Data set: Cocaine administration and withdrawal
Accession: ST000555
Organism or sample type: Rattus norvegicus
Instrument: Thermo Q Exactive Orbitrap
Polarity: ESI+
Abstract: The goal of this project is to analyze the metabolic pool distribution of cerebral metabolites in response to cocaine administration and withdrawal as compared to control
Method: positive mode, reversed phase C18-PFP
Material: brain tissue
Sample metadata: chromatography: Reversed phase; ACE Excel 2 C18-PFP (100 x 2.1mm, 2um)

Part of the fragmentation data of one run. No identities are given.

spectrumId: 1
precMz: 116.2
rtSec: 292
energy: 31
mzs: [70.1, 84.1]
intensities: [1000, 129]

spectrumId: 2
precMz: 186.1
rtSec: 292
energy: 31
mzs: [110.1, 167.1, 169.0, 168.1, 153.1, 140.1, 157.1, 126.1, 71.1, 154.0, 111.2, 155.1, 139.1, 149.2, 143.0, 85.1, 125.1, 57.2, 170.1, 97.2, 141.0, 158.1]
intensities: [1000, 815, 332, 314, 257, 170, 164, 148, 143, 132, 130, 130, 123, 113, 106, 82, 77, 69, 65, 59, 58, 47]

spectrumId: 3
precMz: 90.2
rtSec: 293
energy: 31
mzs: [72.1, 61.9, 73.0]
intensities: [1000, 269, 39]

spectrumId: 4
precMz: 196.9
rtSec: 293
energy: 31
mzs: [179.1, 164.0, 151.2, 178.1, 154.1, 137.1, 165.1, 150.1, 169.2, 138.2, 168.2, 153.2, 161.2, 123.2, 155.0, 141.1, 152.2, 167.0, 135.3, 180.1, 97.1, 136.2]
intensities: [1000, 585, 485, 379, 363, 252, 154, 91, 89, 77, 76, 75, 74, 71, 66, 65, 54, 53, 46, 45, 38, 38]

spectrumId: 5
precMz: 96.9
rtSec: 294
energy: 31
mzs: [69.2, 55.1, 68.2, 79.0, 57.0]
intensities: [1000, 971, 124, 114, 51]

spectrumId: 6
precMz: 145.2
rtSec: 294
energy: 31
mzs: [85.1, 127.1, 86.2, 103.1, 99.1]
intensities: [1000, 530, 72, 51, 45]

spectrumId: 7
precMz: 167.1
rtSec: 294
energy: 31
mzs: [134.9, 120.1, 121.2, 149.1, 138.1, 123.1, 148.1, 139.1, 152.9]
intensities: [1000, 481, 135, 117, 50, 47, 43, 43, 34]

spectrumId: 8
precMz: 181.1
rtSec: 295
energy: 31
mzs: [134.1, 133.2, 135.1, 163.1, 162.1, 149.1, 132.2]
intensities: [1000, 632, 224, 54, 50, 43, 38]

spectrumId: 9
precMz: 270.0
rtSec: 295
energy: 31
mzs: [253.1, 237.0, 251.2]
intensities: [1000, 47, 41]

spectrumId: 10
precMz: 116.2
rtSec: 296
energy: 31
mzs: [70.1, 84.1]
intensities: [1000, 131]

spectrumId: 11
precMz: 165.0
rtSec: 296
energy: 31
mzs: [133.0, 132.0, 134.0]
intensities: [1000, 101, 36]

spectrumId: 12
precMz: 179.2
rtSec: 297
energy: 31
mzs: [109.1, 121.1, 123.1, 133.1, 161.1, 95.1, 119.1, 81.1, 137.1, 105.1, 135.2, 132.2, 134.1, 83.1, 151.2, 107.1, 147.0, 69.1, 122.2, 162.2, 110.2, 160.3]
intensities: [1000, 702, 671, 431, 431, 410, 345, 328, 307, 184, 173, 137, 132, 129, 113, 75, 67, 66, 59, 59, 56, 53]

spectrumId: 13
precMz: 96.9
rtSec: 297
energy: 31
mzs: [69.2, 55.2, 79.0]
intensities: [1000, 831, 324]

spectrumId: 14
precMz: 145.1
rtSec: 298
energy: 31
mzs: [85.1, 127.0, 86.1, 103.2, 99.1]
intensities: [1000, 503, 67, 56, 32]

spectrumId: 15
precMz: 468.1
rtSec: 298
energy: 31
mzs: [451.0, 383.2, 449.2, 393.3, 421.0, 435.2, 458.7, 423.2, 437.2, 436.4]
intensities: [1000, 125, 84, 81, 76, 67, 65, 51, 43, 32]

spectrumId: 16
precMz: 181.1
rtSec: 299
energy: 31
mzs: [134.1, 133.2, 135.1, 149.1, 163.0, 162.1, 110.1, 132.3, 96.2, 109.1]
intensities: [1000, 700, 244, 108, 99, 77, 55, 47, 37, 35]

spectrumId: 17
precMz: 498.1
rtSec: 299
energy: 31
mzs: [479.2, 465.1, 488.9, 451.1, 481.1, 480.2, 466.2, 453.1, 467.1, 488.2, 448.2, 430.9, 423.2, 452.2, 487.2, 433.5, 498.3, 381.2, 482.2, 470.7, 425.1, 436.9]
intensities: [1000, 717, 452, 421, 367, 325, 311, 298, 293, 272, 260, 240, 211, 189, 177, 164, 152, 149, 147, 143, 130, 126]

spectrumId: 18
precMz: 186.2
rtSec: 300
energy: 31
mzs: [167.1, 110.1, 168.1, 154.1, 169.1, 149.1, 153.1, 126.1, 143.1, 157.1, 111.1, 139.2, 158.2, 159.1, 140.1, 130.2, 144.1, 109.2, 150.2, 125.1, 141.1, 129.2]
intensities: [1000, 726, 298, 213, 194, 191, 143, 122, 119, 99, 84, 82, 69, 60, 58, 53, 53, 46, 43, 42, 41, 40]

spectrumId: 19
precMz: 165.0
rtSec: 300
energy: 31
mzs: [133.1, 132.1]
intensities: [1000, 54]

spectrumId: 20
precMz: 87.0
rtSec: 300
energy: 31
mzs: [69.1, 55.1, 57.2]
intensities: [1000, 565, 91]

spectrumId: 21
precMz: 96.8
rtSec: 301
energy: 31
mzs: [69.2, 55.2, 79.2, 68.3, 81.0, 97.0]
intensities: [1000, 660, 514, 61, 52, 48]

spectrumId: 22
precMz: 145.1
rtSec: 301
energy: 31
mzs: [85.1, 127.0, 86.1, 103.1, 99.2]
intensities: [1000, 507, 62, 48, 38]

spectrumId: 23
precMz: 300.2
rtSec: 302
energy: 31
mzs: [283.0, 281.1, 267.0]
intensities: [1000, 41, 40]

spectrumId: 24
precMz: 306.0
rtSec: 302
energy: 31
mzs: [287.1, 271.1, 288.1, 289.1, 259.1, 273.0, 261.2, 275.1, 274.0, 279.0, 269.1, 245.1, 263.1, 277.1, 203.2, 270.0, 249.2, 247.1, 260.2, 276.3, 207.2, 221.2]
intensities: [1000, 752, 456, 418, 384, 347, 192, 180, 176, 137, 135, 120, 119, 102, 99, 89, 89, 86, 79, 76, 74, 69]

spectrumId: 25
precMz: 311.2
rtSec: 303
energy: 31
mzs: [167.1, 293.2, 279.1, 292.3, 219.3, 237.1, 177.3, 278.0, 268.1, 264.6, 260.9, 265.3, 251.3, 269.2, 275.1, 281.2, 294.3, 283.3, 267.0, 311.2, 296.5, 273.5]
intensities: [1000, 941, 439, 273, 233, 222, 219, 202, 135, 133, 127, 117, 111, 108, 105, 97, 94, 87, 81, 79, 64, 61]

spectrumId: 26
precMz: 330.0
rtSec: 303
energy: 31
mzs: [295.1]
intensities: [1000]

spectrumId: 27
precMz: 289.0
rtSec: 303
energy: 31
mzs: [270.2, 271.2, 145.1, 257.0, 144.2, 243.1, 118.1, 256.3, 242.0, 245.1, 253.1, 216.4, 261.2, 275.0, 229.1, 246.2, 258.0, 272.0, 226.0, 244.2, 260.1, 217.2]
intensities: [1000, 455, 329, 236, 176, 160, 123, 98, 94, 91, 68, 63, 57, 54, 51, 50, 46, 42, 41, 37, 36, 36]

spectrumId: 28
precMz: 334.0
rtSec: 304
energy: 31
mzs: [315.1, 303.1, 317.2, 316.3, 298.9, 289.1, 301.1, 287.0, 113.2, 291.0, 288.3, 261.1, 232.9, 305.2, 208.9, 302.1, 321.1, 145.1, 313.1, 262.0, 273.0, 222.9]
intensities: [1000, 889, 865, 803, 745, 679, 543, 500, 434, 397, 387, 373, 303, 268, 255, 233, 203, 198, 155, 154, 143, 143]

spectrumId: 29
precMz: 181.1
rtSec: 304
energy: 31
mzs: [134.2, 133.2, 135.1, 163.1, 132.3, 149.0, 162.1]
intensities: [1000, 604, 194, 78, 55, 50, 46]

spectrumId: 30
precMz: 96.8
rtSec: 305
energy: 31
mzs: [55.3, 69.2, 79.2, 68.4, 80.3, 66.9, 65.1]
intensities: [1000, 809, 646, 308, 221, 125, 42]

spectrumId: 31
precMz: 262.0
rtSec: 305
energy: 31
mzs: [243.1, 229.1, 233.1, 245.1, 262.3, 244.2, 230.1, 217.0, 215.1, 203.0, 205.2, 231.1, 219.1, 201.2, 191.1, 218.2, 216.0, 187.1, 207.2, 177.2, 248.1, 235.1]
intensities: [1000, 781, 760, 724, 672, 632, 610, 545, 411, 306, 302, 291, 261, 246, 209, 206, 200, 177, 177, 172, 159, 148]

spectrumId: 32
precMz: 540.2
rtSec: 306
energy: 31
mzs: [523.2, 522.2, 521.2, 507.3, 508.6, 505.5, 495.2, 479.2, 530.8, 527.6, 529.9, 512.9, 496.0, 531.7, 529.0, 408.6, 509.5, 492.7, 519.6, 426.7, 503.1, 471.0]
intensities: [1000, 416, 247, 206, 128, 121, 118, 109, 102, 99, 86, 86, 75, 68, 68, 68, 68, 65, 65, 62, 62, 56]

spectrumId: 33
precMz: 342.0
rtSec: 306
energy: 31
mzs: [325.0, 309.1, 323.2, 295.1, 310.3]
intensities: [1000, 78, 64, 48, 43]

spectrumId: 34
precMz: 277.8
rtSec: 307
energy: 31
mzs: [259.2, 219.1, 201.2, 241.2, 235.1, 260.2, 244.9, 231.0, 217.1, 249.1, 242.2, 221.2, 234.4, 202.2, 236.1, 246.1, 220.2, 177.2, 121.2, 233.0, 161.1, 179.1]
intensities: [1000, 553, 511, 431, 400, 208, 186, 122, 121, 86, 85, 83, 78, 70, 68, 67, 59, 51, 47, 46, 44, 44]

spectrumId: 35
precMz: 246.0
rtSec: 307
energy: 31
mzs: [229.2, 228.2, 227.1, 199.1, 156.1, 201.1, 203.0, 215.1, 200.1, 213.2, 217.1, 218.3, 84.2, 202.2, 189.2, 237.7, 175.2, 246.2, 231.3, 190.2, 91.1, 214.2]
intensities: [1000, 615, 434, 240, 220, 187, 149, 141, 140, 94, 89, 83, 73, 70, 66, 66, 62, 59, 45, 45, 45, 45]

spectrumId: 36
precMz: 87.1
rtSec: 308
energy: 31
mzs: [55.1, 69.2, 57.2]
intensities: [1000, 953, 114]

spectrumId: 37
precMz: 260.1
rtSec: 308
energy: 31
mzs: [204.1, 185.1, 241.1, 186.1, 167.1, 242.2, 94.1, 227.0, 146.1, 158.2, 213.1, 243.1, 199.2, 176.2, 217.2, 215.1, 149.2, 228.0, 111.2, 232.2, 229.0, 230.8]
intensities: [1000, 466, 451, 227, 131, 130, 130, 124, 109, 108, 82, 79, 77, 63, 54, 46, 44, 37, 37, 37, 35, 35]

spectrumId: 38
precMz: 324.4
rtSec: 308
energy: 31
mzs: [306.3, 100.2, 305.3, 287.3, 288.3, 307.3, 113.1, 221.3, 280.4, 286.3, 262.3, 244.3, 261.3, 220.3, 235.3, 239.2, 258.3, 207.2, 128.1, 250.3, 304.2, 263.2]
intensities: [1000, 324, 321, 197, 182, 127, 108, 91, 80, 72, 66, 59, 57, 50, 48, 47, 44, 44, 41, 37, 37, 36]

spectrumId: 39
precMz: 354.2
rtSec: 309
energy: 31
mzs: [175.0, 103.1, 336.6, 174.3, 335.4]
intensities: [1000, 827, 356, 162, 35]

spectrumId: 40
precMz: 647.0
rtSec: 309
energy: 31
mzs: [323.3, 324.3, 492.5, 629.4, 615.2, 614.3, 628.4, 627.5, 493.4, 559.4, 600.0, 601.5, 613.5, 465.3, 645.5, 585.4, 626.5, 630.3, 349.3, 405.1, 572.5, 557.0]
intensities: [1000, 674, 640, 444, 395, 351, 338, 323, 255, 250, 235, 214, 211, 198, 191, 134, 126, 117, 113, 112, 109, 101]

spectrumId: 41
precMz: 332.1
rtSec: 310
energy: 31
mzs: [297.1]
intensities: [1000]

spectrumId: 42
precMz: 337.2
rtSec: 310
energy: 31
mzs: [319.1, 263.2, 305.0, 292.0, 320.1, 337.3, 291.1, 309.1, 304.2, 264.3, 302.1, 277.2, 260.4, 322.5, 197.1, 293.1, 290.3, 315.3, 310.3, 239.7, 306.0, 313.7]
intensities: [1000, 566, 563, 215, 198, 181, 176, 175, 141, 111, 109, 108, 106, 93, 89, 88, 86, 85, 75, 58, 56, 52]

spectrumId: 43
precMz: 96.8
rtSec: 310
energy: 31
mzs: [55.2, 69.1, 79.2, 68.1, 80.1, 56.3]
intensities: [1000, 572, 189, 127, 65, 45]

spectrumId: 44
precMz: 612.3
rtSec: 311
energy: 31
mzs: [595.3, 593.2, 565.2, 594.3, 356.1, 599.6, 355.1, 566.2, 431.3, 579.5, 357.1, 350.9, 580.3, 581.3, 596.8, 578.7, 592.5, 548.8, 295.5, 583.3, 507.1, 300.0]
intensities: [1000, 647, 531, 491, 282, 222, 210, 208, 199, 197, 177, 158, 145, 139, 136, 127, 124, 117, 112, 102, 101, 98]

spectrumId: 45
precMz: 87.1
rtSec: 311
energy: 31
mzs: [55.1, 69.2, 57.1]
intensities: [1000, 805, 79]

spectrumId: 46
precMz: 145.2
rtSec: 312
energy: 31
mzs: [85.1, 127.0, 86.1, 103.1, 99.1]
intensities: [1000, 536, 62, 50, 37]

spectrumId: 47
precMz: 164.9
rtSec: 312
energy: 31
mzs: [133.0, 132.1]
intensities: [1000, 108]

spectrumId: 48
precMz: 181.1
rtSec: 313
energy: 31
mzs: [134.1, 133.1, 135.1, 116.2, 163.0, 132.2, 162.0]
intensities: [1000, 667, 218, 97, 67, 53, 42]

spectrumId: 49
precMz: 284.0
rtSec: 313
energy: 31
mzs: [265.2, 251.1, 266.1, 267.1, 249.1, 247.2, 237.1, 252.2, 255.1, 223.0, 241.2, 239.1, 149.1, 248.5, 238.1, 257.2, 227.0, 224.2, 269.1, 135.2, 219.2, 225.1]
intensities: [1000, 484, 452, 340, 294, 190, 188, 185, 134, 123, 100, 85, 77, 71, 70, 69, 63, 61, 60, 54, 53, 47]

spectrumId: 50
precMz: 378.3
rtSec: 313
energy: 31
mzs: [361.0, 288.9, 145.0, 216.6, 360.3]
intensities: [1000, 402, 309, 198, 131]

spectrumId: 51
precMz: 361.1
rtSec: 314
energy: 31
mzs: [315.2, 343.1, 361.2, 316.3, 330.1, 269.3, 329.0, 341.2, 331.1, 318.2, 344.3, 314.4, 287.0, 305.2, 332.4, 303.2, 277.0, 319.0, 203.2, 345.3, 288.1, 245.1]
intensities: [1000, 917, 831, 617, 517, 479, 423, 410, 385, 382, 369, 345, 342, 340, 340, 323, 286, 251, 240, 237, 237, 232]

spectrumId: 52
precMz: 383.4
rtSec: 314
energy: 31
mzs: [365.0, 383.3, 366.0, 305.3, 311.1, 292.1, 376.1, 347.0, 351.8, 147.0, 308.7, 141.2, 324.1, 296.2, 145.0, 364.0, 161.2, 286.0, 196.0, 235.0, 270.9, 328.0]
intensities: [1000, 513, 220, 170, 140, 126, 112, 111, 103, 101, 100, 93, 93, 75, 74, 73, 69, 65, 62, 61, 57, 54]

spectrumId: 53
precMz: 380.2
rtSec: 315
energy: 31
mzs: [362.0, 290.0, 361.3, 145.0, 289.1, 217.7, 363.0, 146.0, 216.8]
intensities: [1000, 241, 167, 117, 101, 96, 80, 74, 66]

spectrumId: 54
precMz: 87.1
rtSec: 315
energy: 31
mzs: [55.1, 69.1, 57.0]
intensities: [1000, 630, 96]

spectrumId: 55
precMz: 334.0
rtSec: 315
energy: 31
mzs: [299.2, 317.3, 315.2, 303.2, 301.1, 316.4, 289.2, 287.2, 302.1, 277.2, 291.1, 288.3, 319.4, 275.2, 306.2, 290.1, 261.2, 304.6, 321.3, 320.3, 263.8, 305.4]
intensities: [1000, 607, 365, 334, 299, 291, 249, 136, 135, 129, 126, 102, 100, 95, 92, 91, 91, 91, 84, 82, 75, 74]

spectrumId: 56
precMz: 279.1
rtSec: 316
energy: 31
mzs: [204.9, 149.1, 204.3, 219.2]
intensities: [1000, 266, 122, 51]

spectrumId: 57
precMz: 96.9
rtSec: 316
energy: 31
mzs: [55.1, 79.0, 69.2, 81.3, 96.6, 67.5, 68.1]
intensities: [1000, 542, 533, 264, 152, 151, 100]

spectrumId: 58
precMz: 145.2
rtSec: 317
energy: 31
mzs: [85.1, 127.1, 86.1, 103.2, 99.0]
intensities: [1000, 484, 65, 55, 36]

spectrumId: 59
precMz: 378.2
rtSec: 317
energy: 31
mzs: [360.9, 289.1, 145.0, 216.7, 288.5]
intensities: [1000, 274, 263, 186, 97]

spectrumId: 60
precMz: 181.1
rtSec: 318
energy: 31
mzs: [134.1, 133.2, 135.1, 163.1, 116.2, 132.3, 162.0]
intensities: [1000, 669, 249, 75, 75, 61, 47]

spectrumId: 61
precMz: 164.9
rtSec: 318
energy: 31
mzs: [133.0, 132.0, 134.1]
intensities: [1000, 238, 59]

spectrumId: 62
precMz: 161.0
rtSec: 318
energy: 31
mzs: [129.1, 143.0, 128.0, 118.0, 142.2, 117.1, 144.1]
intensities: [1000, 140, 71, 64, 58, 42, 37]

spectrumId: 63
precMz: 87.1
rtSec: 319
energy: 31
mzs: [55.1, 69.1, 57.1, 87.2]
intensities: [1000, 595, 99, 30]
